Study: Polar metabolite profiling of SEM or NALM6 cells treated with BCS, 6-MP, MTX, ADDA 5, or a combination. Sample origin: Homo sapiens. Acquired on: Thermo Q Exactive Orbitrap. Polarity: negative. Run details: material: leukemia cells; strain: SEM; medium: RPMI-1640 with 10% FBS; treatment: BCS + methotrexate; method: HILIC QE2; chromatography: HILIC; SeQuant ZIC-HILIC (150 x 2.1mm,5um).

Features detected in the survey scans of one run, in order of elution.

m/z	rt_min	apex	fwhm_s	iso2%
188.021	11.58	7.3e5	36	-
184.987	11.58	3.8e5	16	-
146.019	11.58	2.4e5	28	-
78.959	11.58	2.4e5	22	-
403.045	11.60	1.5e5	16	-
334.011	11.61	1.4e6	11	-
263.022	11.61	6.3e5	12	-
334.023	11.61	4.8e5	10	-
402.012	11.61	3.1e5	16	-
246.991	11.61	2.8e5	7	-
365.018	11.61	2.7e5	9	-
316.012	11.61	2.3e5	10	-
154.976	11.61	2.1e5	12	-
368.977	11.61	1.8e5	12	-
350.054	11.61	1.8e5	15	-
293.051	11.61	1.7e5	32	-
277.057	11.62	2.6e5	13	-
643.119	11.62	1.6e5	13	-
149.010	11.63	8.6e5	13	-
99.009	11.63	5.0e5	15	-
96.960	11.66	7.9e5	28	-
235.047	11.66	5.1e5	14	-
488.051	11.66	3.7e5	16	-
360.058	11.66	3.4e5	20	-
261.966	11.66	1.7e5	14	-
263.052	11.68	2.4e5	13	-
335.043	11.68	2.1e5	19	-
144.032	11.68	2.1e5	33	-
183.042	11.68	2.0e5	16	-
383.017	11.68	1.9e5	25	-
395.028	11.68	1.6e5	19	-
304.982	11.70	4.1e5	50	-
135.027	11.70	4.3e5	18	-
134.990	11.70	2.4e5	21	-
265.057	11.70	2.0e5	12	-
254.980	11.70	1.8e5	13	-
121.042	11.70	1.6e5	79	-
333.047	11.70	1.5e5	23	-
517.997	11.72	2.9e5	22	-
440.998	11.73	5.1e5	10	-
